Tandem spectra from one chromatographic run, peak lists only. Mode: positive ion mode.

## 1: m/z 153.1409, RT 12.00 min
strong (>30%): 153.141
medium (5-30%): 96.086 111.097 112.101 125.109

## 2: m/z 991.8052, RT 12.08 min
strong (>30%): 226.950
medium (5-30%): 158.965 243.941 270.974 294.929 300.856 362.922 363.928 379.917 430.919 447.912 514.903 583.888 592.810 855.701
weak (<5%): 252.732 302.009 406.958 447.829 465.196 515.808 515.898

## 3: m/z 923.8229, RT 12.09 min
strong (>30%): 226.953 243.935 362.922
medium (5-30%): 158.963 270.975 294.905 294.943 311.924 336.927 379.052 379.902 430.924 447.909 476.843 498.886 514.887 515.876
weak (<5%): 175.028 651.861

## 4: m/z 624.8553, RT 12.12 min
strong (>30%): 226.955 622.032
medium (5-30%): 135.005 158.964 176.066 200.953 216.892 216.926 218.917 331.957 391.977 393.978 475.974 477.987 558.021 621.903 621.969 623.041
weak (<5%): 213.005 329.969 455.977 456.971

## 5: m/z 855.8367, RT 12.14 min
strong (>30%): 226.952
medium (5-30%): 158.964 175.955 216.924 227.956 243.939 256.958 270.983 294.947 310.002 310.930 311.938 352.898 362.881 362.922 378.901 379.912 430.922 447.884 498.899
weak (<5%): 135.006 243.895

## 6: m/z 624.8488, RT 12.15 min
strong (>30%): 622.031
medium (5-30%): 158.963 200.957 216.925 226.948 393.983 477.980 539.982 540.012 558.021 623.041
weak (<5%): 216.900 217.956 218.914 289.946 292.945 294.939 393.941 455.969 475.958 475.992 621.846

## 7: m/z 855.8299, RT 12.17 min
strong (>30%): 226.955 243.943
medium (5-30%): 107.974 146.980 158.966 200.955 242.942 270.974 294.939 311.927 320.878 362.901 362.930 378.888 378.920 379.920 430.900 447.915 498.891 673.416 731.508 790.565

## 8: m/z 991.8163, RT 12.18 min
strong (>30%): 226.952
medium (5-30%): 158.966 164.918 216.927 227.955 243.943 256.954 294.937 310.920 311.932 362.925 378.901 379.917 430.912 446.904 447.911 498.893 515.899 583.878 650.879 651.876 790.586

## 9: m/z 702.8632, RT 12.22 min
strong (>30%): 226.951
medium (5-30%): 158.965 362.925 430.909
weak (<5%): 227.958 294.931

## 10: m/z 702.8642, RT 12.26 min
strong (>30%): 226.952
medium (5-30%): 158.966 362.927
weak (<5%): 227.952 228.956 294.939 430.908

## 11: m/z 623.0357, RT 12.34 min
strong (>30%): 540.006 558.013 623.030
medium (5-30%): 247.938 269.932 287.944 289.947 290.922 329.948 331.955 351.958 373.962 393.969 411.983 413.963 415.974 455.988 457.994 475.994 477.990 519.995 541.005

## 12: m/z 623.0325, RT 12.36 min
strong (>30%): 477.988 540.004 623.033
medium (5-30%): 287.942 289.944 331.946 333.954 351.963 393.970 413.978 414.961 415.974 455.988 457.986 475.997 478.990 539.890 541.005 558.013
weak (<5%): 247.930 248.985 269.944

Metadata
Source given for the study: animalia
Instrument: maXis
Preparation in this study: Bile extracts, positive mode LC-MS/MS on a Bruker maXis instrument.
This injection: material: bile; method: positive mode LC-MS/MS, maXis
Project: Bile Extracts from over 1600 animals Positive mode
